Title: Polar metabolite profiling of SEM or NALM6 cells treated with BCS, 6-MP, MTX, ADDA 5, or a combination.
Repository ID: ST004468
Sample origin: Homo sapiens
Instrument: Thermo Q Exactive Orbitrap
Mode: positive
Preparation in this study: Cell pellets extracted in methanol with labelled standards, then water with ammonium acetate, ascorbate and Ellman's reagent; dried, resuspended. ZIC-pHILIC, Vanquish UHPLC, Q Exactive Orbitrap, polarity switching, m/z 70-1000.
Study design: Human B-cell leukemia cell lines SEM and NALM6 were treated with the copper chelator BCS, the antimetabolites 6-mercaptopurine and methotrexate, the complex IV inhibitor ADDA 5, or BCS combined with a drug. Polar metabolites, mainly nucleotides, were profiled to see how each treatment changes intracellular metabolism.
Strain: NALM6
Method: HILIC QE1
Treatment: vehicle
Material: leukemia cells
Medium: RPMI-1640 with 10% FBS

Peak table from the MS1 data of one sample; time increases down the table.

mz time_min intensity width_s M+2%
152.016 5.14 1.1e5 61 -
286.248 5.14 1.1e5 58 -
270.060 5.14 1.0e5 29 -
234.077 5.17 1.6e5 34 -
280.100 5.17 1.5e5 38 -
359.371 5.17 9.5e4 61 -
203.092 5.17 8.5e4 13 -
506.257 5.20 3.4e5 63 -
852.888 5.20 2.5e5 40 -
198.104 5.20 1.8e5 19 -
124.039 5.20 1.6e5 37 -
239.148 5.20 1.6e5 69 -
172.133 5.20 1.2e5 134 -
192.138 5.20 1.1e5 51 -
122.060 5.22 1.1e5 29 -
278.121 5.22 1.0e5 50 -
193.158 5.22 1.0e5 27 -
216.097 5.25 1.6e5 22 -
154.072 5.25 1.5e5 18 -
305.134 5.25 1.2e5 40 -
328.175 5.25 9.4e4 16 -
341.097 5.25 9.4e4 10 -
212.164 5.25 8.6e4 27 -
161.082 5.25 8.5e4 53 -
160.060 5.28 5.6e5 24 -
113.023 5.28 5.3e5 22 -
444.379 5.28 3.8e5 79 -
461.358 5.28 3.0e5 87 -
320.060 5.28 1.4e5 14 -
452.246 5.28 1.2e5 67 -
147.080 5.28 1.1e5 77 -
450.933 5.28 1.0e5 11 -
288.071 5.28 7.5e4 19 -
854.886 5.28 7.2e4 13 -
237.196 5.30 5.2e5 54 -
85.076 5.30 2.4e5 11 -
178.050 5.30 1.9e5 50 -
152.070 5.30 1.2e5 45 -
202.082 5.30 1.1e5 14 -
548.228 5.33 1.5e5 59 -
246.097 5.33 1.4e5 69 -
254.120 5.33 9.2e4 22 -
244.088 5.33 8.6e4 14 -
394.070 5.33 8.5e4 10 -
853.890 5.33 8.0e4 18 -
420.318 5.33 7.2e4 18 -
188.128 5.33 6.9e4 13 -
306.081 5.33 6.9e4 13 -
440.943 5.36 3.9e5 51 -
341.047 5.36 3.2e5 40 -
273.108 5.36 3.1e5 32 -
837.918 5.36 2.9e5 42 -
317.097 5.36 2.6e5 35 -
242.083 5.36 1.5e5 22 -
368.165 5.36 1.1e5 53 -
448.232 5.36 9.1e4 14 -
357.021 5.36 8.5e4 22 -
485.219 5.36 8.0e4 18 -
314.086 5.36 7.8e4 18 -
248.112 5.36 7.4e4 14 -
138.076 5.38 3.7e5 27 -
119.081 5.38 3.1e5 42 -
221.113 5.38 2.7e5 45 -
124.096 5.38 2.5e5 8 -
456.917 5.38 1.1e5 35 -
150.026 5.38 1.0e5 48 -
292.113 5.38 9.9e4 11 -
302.243 5.38 9.8e4 45 -
176.139 5.38 7.3e4 10 -
143.081 5.41 6.4e5 48 -
312.126 5.41 1.2e5 30 -
343.147 5.41 8.6e4 30 -
214.082 5.44 1.1e5 22 -
306.118 5.44 9.5e4 32 -
386.162 5.46 3.1e5 74 -
438.124 5.46 2.8e5 26 -
203.139 5.46 2.3e5 22 -
205.191 5.46 2.0e5 53 -
521.196 5.46 1.4e5 63 -
854.885 5.46 8.7e4 6 -
274.103 5.46 7.8e4 18 -
332.117 5.46 7.8e4 16 -
518.256 5.49 6.1e5 71 -
721.506 5.49 5.1e5 72 -
435.219 5.49 4.3e5 66 -
438.220 5.49 3.9e5 72 -
72.044 5.49 3.2e5 34 -
358.227 5.49 2.2e5 35 -
158.117 5.49 2.2e5 42 -
412.389 5.49 1.7e5 27 -
167.045 5.49 1.4e5 66 -
354.227 5.49 1.4e5 63 -
525.280 5.49 1.3e5 63 -
196.071 5.49 1.0e5 14 -
462.361 5.49 1.0e5 39 -
189.087 5.52 5.0e5 22 -
176.091 5.52 4.8e5 26 -
225.086 5.52 3.7e5 21 -
129.102 5.52 2.0e5 16 -
410.374 5.52 2.0e5 138 -
202.180 5.52 1.2e5 72 -
124.071 5.52 9.8e4 21 -
194.045 5.52 9.4e4 45 -
158.081 5.52 9.2e4 21 -
147.055 5.52 8.9e4 47 -
123.055 5.54 4.4e5 22 -
125.092 5.54 2.0e5 19 -
237.163 5.54 1.1e5 69 -
138.091 5.54 9.9e4 51 -
172.141 5.54 9.7e4 47 -
213.123 5.54 9.2e4 32 -
249.119 5.54 6.7e4 21 -
262.092 5.57 7.1e5 59 -
399.103 5.57 9.4e4 26 -
664.455 5.57 7.4e4 13 -
130.086 5.57 7.2e4 16 -
205.090 5.57 6.6e4 19 -
254.065 5.57 6.6e4 24 -
410.101 5.60 2.5e5 24 -
304.113 5.60 7.1e4 11 -
148.096 5.62 1.5e5 22 -
202.108 5.62 9.9e4 43 -
181.060 5.62 7.2e4 26 -
120.061 5.62 6.8e4 11 -
276.071 5.65 3.3e5 23 -
294.081 5.65 3.0e5 19 -
313.103 5.65 2.3e5 56 -
240.050 5.65 1.8e5 19 -
258.060 5.65 1.8e5 16 -
134.117 5.65 1.5e5 24 -
210.060 5.65 1.3e5 26 -
349.124 5.65 1.1e5 26 -
143.045 5.65 1.1e5 26 -
102.051 5.65 9.2e4 11 -
152.016 5.65 9.0e4 19 -
290.268 5.65 8.7e4 34 -
344.097 5.65 7.8e4 14 -
327.081 5.65 7.4e4 19 -
305.097 5.65 7.4e4 16 -
180.086 5.65 7.4e4 32 -
175.071 5.65 7.1e4 18 -
104.059 5.65 6.7e4 16 -
192.050 5.68 6.0e5 23 -
212.055 5.68 2.4e5 66 -
183.193 5.68 2.1e5 42 -
275.073 5.68 1.6e5 35 -
252.047 5.68 1.1e5 21 -
139.086 5.68 8.6e4 13 -
248.112 5.68 8.4e4 18 -
288.090 5.68 7.4e4 15 -
298.127 5.68 6.5e4 14 -
174.039 5.70 4.3e5 21 -
211.180 5.70 9.5e4 35 -
304.102 5.70 8.6e4 39 -
177.087 5.70 8.2e4 23 -
133.079 5.70 7.9e4 43 -
100.039 5.70 7.7e4 10 -
194.117 5.73 1.3e5 55 -
185.165 5.73 1.0e5 19 -
279.058 5.73 9.3e4 27 -
197.056 5.73 6.8e4 39 -
160.133 5.76 6.0e5 26 -
249.108 5.76 3.6e5 32 -
218.065 5.76 3.0e5 16 -
276.107 5.76 2.7e5 18 -
444.043 5.76 2.5e5 13 -
388.048 5.76 2.0e5 13 -
246.108 5.76 1.3e5 11 -
333.129 5.76 1.2e5 61 -
232.042 5.76 1.2e5 21 -
290.240 5.76 1.1e5 98 -
276.195 5.76 1.1e5 19 -
306.081 5.76 9.4e4 16 -
150.076 5.76 9.2e4 15 -
213.048 5.76 9.2e4 26 -
312.126 5.76 9.1e4 10 -
393.290 5.76 8.8e4 43 -
216.050 5.76 8.4e4 23 -
300.216 5.76 7.3e4 31 -
339.129 5.76 6.6e4 10 -
367.004 5.76 5.8e4 13 -
295.053 5.78 4.2e5 45 -
180.050 5.78 1.5e5 11 -
280.101 5.78 7.7e4 11 -
188.128 5.78 7.5e4 21 -
348.065 5.78 5.5e4 21 -
428.084 5.81 5.2e5 8 -
410.073 5.81 5.0e5 10 -
146.044 5.81 4.5e5 18 -
201.050 5.81 2.2e5 13 -
161.092 5.81 1.8e5 55 -
366.065 5.81 1.3e5 16 -
228.097 5.81 9.5e4 16 -
277.103 5.81 9.0e4 35 -
367.059 5.81 7.4e4 8 -
343.147 5.81 7.3e4 26 -
309.227 5.81 6.9e4 24 -
300.069 5.84 5.2e5 18 -
72.081 5.84 5.1e5 18 -
132.065 5.84 1.1e5 34 -
